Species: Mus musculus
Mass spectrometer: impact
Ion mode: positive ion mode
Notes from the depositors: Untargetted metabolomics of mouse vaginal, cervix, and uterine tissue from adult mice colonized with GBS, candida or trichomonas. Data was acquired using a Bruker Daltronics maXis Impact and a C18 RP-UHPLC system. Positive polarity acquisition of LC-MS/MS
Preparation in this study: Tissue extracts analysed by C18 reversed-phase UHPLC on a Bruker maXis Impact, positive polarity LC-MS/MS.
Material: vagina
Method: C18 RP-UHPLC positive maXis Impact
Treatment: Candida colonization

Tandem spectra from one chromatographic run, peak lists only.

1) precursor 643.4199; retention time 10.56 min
strong (>30%): 643.4203
weak (<5%): 641.9127 641.6543 641.4853 641.4199 624.4070 624.0639 623.7372 623.4020 549.3507 505.3222 390.8565 322.8548 131.0657 117.0863

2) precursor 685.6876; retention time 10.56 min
strong (>30%): 685.6904
medium (5-30%): 683.5007 683.4335 683.1639 683.0978 682.9069 682.7742 682.6638 682.4407 682.4132 682.0976
weak (<5%): 683.9677 683.7705 683.6549 682.5883 682.5038 682.1973 682.1539 671.1860 157.1184

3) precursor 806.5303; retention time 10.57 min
strong (>30%): 806.5316
weak (<5%): 157.1165

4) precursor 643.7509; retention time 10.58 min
strong (>30%): 643.7513
weak (<5%): 642.1147 641.9072 641.7726 641.6536 641.4917 641.4130 640.4093 638.2109 635.9108 624.0589 623.7348 623.3950 593.3692 447.2731 390.8405 373.2202 117.0865

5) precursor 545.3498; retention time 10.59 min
strong (>30%): 545.6853 545.3497
weak (<5%): 545.8427 545.6148 545.4371

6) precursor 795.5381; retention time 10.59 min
strong (>30%): 157.1169
medium (5-30%): 793.8394 793.5075 793.2337 792.4893 775.8430 775.5028 775.1702 774.8331 603.3883 545.3459 527.3370 487.3112 429.2678 411.2580 371.2297 353.2169 313.1893 295.1777 273.1964 215.1581 206.1330 177.1123 175.1256 158.1194 117.0859 115.0711 99.0772 81.0292

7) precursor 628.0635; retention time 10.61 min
strong (>30%): 628.0637
weak (<5%): 625.4154 624.7330 624.4008 610.0540 609.7241 609.3932 609.0514 608.7133 226.9392 115.0699

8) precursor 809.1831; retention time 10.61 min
strong (>30%): 807.5273 807.0258 806.5240
medium (5-30%): 809.1815

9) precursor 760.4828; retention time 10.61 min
strong (>30%): 760.4844 758.9740
medium (5-30%): 758.7245 758.4748
weak (<5%): 758.8854 757.4975 757.4495 757.1860 756.9389 756.8193 748.2194 747.9742 747.7206 747.4702 741.6888 741.4261 741.1790 741.1335 740.9330 740.8002 736.8003 736.4681 736.1347 723.4514 722.7047 722.4706 722.1882 707.1196 226.9400 184.0653

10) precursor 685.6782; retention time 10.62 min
strong (>30%): 685.6788
medium (5-30%): 683.4959 683.4346 683.1027 682.8987 682.7695 682.6406 682.4215 628.7356
weak (<5%): 684.1641 683.7640 683.6422 683.1987 682.9990 682.0954 671.6418 671.3947 671.1776 667.4241 649.6592 649.4026 643.4145 629.4069 629.0697 628.0607

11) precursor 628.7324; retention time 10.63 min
strong (>30%): 628.7328
weak (<5%): 609.7222 609.3861

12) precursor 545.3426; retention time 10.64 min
strong (>30%): 545.3427
weak (<5%): 542.3472 157.1156

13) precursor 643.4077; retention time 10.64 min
strong (>30%): 643.4083
weak (<5%): 641.8996 641.6435 641.3964 640.9921 640.5801 629.0671 627.8868 627.6323 624.0616 623.8738 623.7283 623.6316 623.3817 226.9449

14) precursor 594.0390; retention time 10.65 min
strong (>30%): 594.0402
weak (<5%): 592.0878 591.3682 591.3223 591.0358 590.7028 590.3667 580.0132 320.8514 252.8579 226.9411 184.8803 158.9579 157.1138 101.0553

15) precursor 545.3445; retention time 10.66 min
strong (>30%): 545.3449
weak (<5%): 226.9409

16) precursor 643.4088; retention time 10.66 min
strong (>30%): 643.4099
weak (<5%): 641.8998 641.7972 641.6450 641.4052 640.7990 640.3855 623.8859 623.6457 623.3882

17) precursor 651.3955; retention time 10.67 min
strong (>30%): 629.4049 629.0692 628.7355
medium (5-30%): 649.6503 649.4044 649.1541 648.9032 630.0739 629.7394 628.3978 628.0634
weak (<5%): 226.9417

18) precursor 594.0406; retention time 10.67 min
strong (>30%): 594.0403
weak (<5%): 591.3658 591.1079 591.0427 590.7167 590.6096 590.3754 580.0251 320.8481 265.9518 252.8654 226.9400 158.9580 101.0546

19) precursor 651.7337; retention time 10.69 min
strong (>30%): 629.4062 629.0726 628.7375
medium (5-30%): 649.6566 649.4081 649.1559 648.9072 630.0748 629.7391 628.4012 628.0671
weak (<5%): 649.8992 648.4141 630.4057

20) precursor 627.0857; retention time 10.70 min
strong (>30%): 624.7344 624.3969 624.1319 624.0658 624.0052 623.8840 623.7274 623.6358 621.3999 563.3522 505.3140 447.2739 438.2710 409.2491 389.2373 175.1252 117.0861

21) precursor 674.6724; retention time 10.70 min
strong (>30%): 674.6750 672.7598 672.4246 672.0895
medium (5-30%): 673.0938 671.7525 671.4164 629.7421 629.4048 629.0713 628.7354
weak (<5%): 671.9018 671.6445 657.4198 653.0820 648.4196 648.0833 628.4070 628.0666 265.9503 226.9424

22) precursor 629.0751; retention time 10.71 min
strong (>30%): 629.4090 629.0749 628.7402
medium (5-30%): 628.4029 628.0687
weak (<5%): 628.9296

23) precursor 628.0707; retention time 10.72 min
strong (>30%): 628.0685
weak (<5%): 623.8435 621.4022 612.3926 563.3553 505.3183 496.3123 467.2955 447.2799 438.2731 389.2356 313.1855 175.1263 157.0993 117.0879

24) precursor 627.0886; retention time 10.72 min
strong (>30%): 624.4002 624.1464 624.0684 624.0192 623.8899 623.6459 621.4001 563.3599 505.3199 467.2918 447.2782 438.2695 409.2498 389.2393 175.1257 117.0867

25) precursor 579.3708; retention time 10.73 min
strong (>30%): 579.3721
medium (5-30%): 576.7093 576.3766 576.0422
weak (<5%): 577.3773 577.0490 576.8551 576.1147 575.7081 575.3770 566.0367 565.6949 565.3550 398.8571 308.8972 243.9357 226.9421 129.9818

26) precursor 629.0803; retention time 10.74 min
strong (>30%): 629.4146 629.0800 628.7454
medium (5-30%): 628.4084 628.0739
weak (<5%): 628.5684

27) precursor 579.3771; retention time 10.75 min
strong (>30%): 579.3770
medium (5-30%): 576.3798 576.0470 575.7125
weak (<5%): 577.3541 576.7171 576.1221 566.0358 330.8753 308.9027 240.9073 226.9433 158.9598 90.9758

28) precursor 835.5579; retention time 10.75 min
strong (>30%): 835.5577
weak (<5%): 833.8742 833.7526 833.5325 809.8680 809.5295 809.1943 808.8633 794.8561 794.5270 794.1827 430.9052 362.9160 226.9446 157.1179

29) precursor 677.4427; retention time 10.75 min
strong (>30%): 677.4426 675.1812 674.9328 674.6826 674.4324
medium (5-30%): 675.9302 675.6757 675.4298 663.9228 657.7578 657.4238 629.7482 629.4137 629.0789 628.7463
weak (<5%): 674.8038 674.5728 674.2042 664.1740 663.6755 663.4276 659.9188 658.0942 630.0821

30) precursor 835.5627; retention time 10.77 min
strong (>30%): 835.5618
weak (<5%): 833.8774 833.5430 809.5320 809.1978 362.9188 226.9467 157.1194

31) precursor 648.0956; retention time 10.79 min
strong (>30%): 648.0963 629.0849 628.7510
medium (5-30%): 629.7537 629.4190
weak (<5%): 644.7687 630.0905 628.4135 628.0812 623.7447 623.4019 614.0664 226.9477

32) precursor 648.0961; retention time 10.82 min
strong (>30%): 648.0969
medium (5-30%): 629.4222 629.0854 628.7502
weak (<5%): 645.9168 645.4172 630.0893 629.7539 628.4131 628.0785 623.4128 115.0734

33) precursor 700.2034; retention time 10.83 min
strong (>30%): 700.2062
medium (5-30%): 697.4623 697.1329 696.7955 678.1154 677.7798 677.4470 226.9479
weak (<5%): 698.4426 698.1725 697.9334 697.7972 697.6805 696.9390 696.7021 696.4653 686.4364 686.1730 685.9417 685.6923 678.7800 678.4471 677.1043 664.1793 663.9299 663.6824 663.4384 648.0923 647.4228 645.3580 629.0859 158.9601

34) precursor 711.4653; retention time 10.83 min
strong (>30%): 711.4658
medium (5-30%): 708.9332 692.4554 692.1251 662.7742
weak (<5%): 709.8259 709.6966 709.6273 709.4388 709.1876 708.8300 708.6875 708.4293 708.1963 707.9446 707.7905 700.4644 700.2219 699.9546 692.7875 691.7919 691.4537 687.1142 675.1888 674.9409 674.6824 663.4417 663.1089

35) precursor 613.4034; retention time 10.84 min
strong (>30%): 613.4034
weak (<5%): 610.7442 610.4085 610.0738 609.7363 603.4131 600.0740 599.3790 597.8885 565.0350 564.6981 447.2831 157.1192 137.1047 108.0843 99.0793

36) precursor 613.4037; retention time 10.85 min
strong (>30%): 613.4045
medium (5-30%): 610.0695
weak (<5%): 611.6412 610.7380 610.4103 610.1390 609.7415 599.7159 565.0470 564.7028 389.2425 175.1305 157.1201 135.0020 117.0886 101.0596

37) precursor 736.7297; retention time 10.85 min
strong (>30%): 736.7291
medium (5-30%): 734.9515 734.7030 734.4504 734.1981 733.9470 733.6993 733.4485 712.1403 711.8070 711.4704 700.7071 700.4599 700.2061 699.9551 226.9455
weak (<5%): 735.1921 735.1434 733.2219 725.4761 722.6905 722.4620 722.2158 720.6328 716.4561 712.4763 711.1364 710.8022 701.2036 700.9636

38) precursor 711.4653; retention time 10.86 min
strong (>30%): 711.4677
medium (5-30%): 708.4412 699.9556 691.7872 691.4502
weak (<5%): 709.6876 709.6298 709.4325 709.1908 708.9285 708.6913 708.1942 708.1339 707.7971 700.2057 692.4541 692.1157 689.1964 687.4461 687.1104 686.7816 674.9377 674.4347 663.4428 663.1110 662.7745

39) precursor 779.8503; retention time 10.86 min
strong (>30%): 779.8504
medium (5-30%): 762.7516 762.4924 762.2485 761.9933 755.8267 755.5002
weak (<5%): 778.0173 777.9744 777.7313 777.5231 777.4702 776.4780 767.7246 762.9929 760.8365 760.5073 760.1769 759.7153 756.8341 756.5009 756.1697 748.2393 747.9826 747.7402 736.9804 736.7289 736.4809 725.4625 184.0708

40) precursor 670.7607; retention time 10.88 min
strong (>30%): 648.7687 648.4333 648.0985
medium (5-30%): 649.4373 649.1031 647.7599 647.4251
weak (<5%): 668.1090 667.7650 667.6801 667.4374 652.9230 649.7757 628.7498
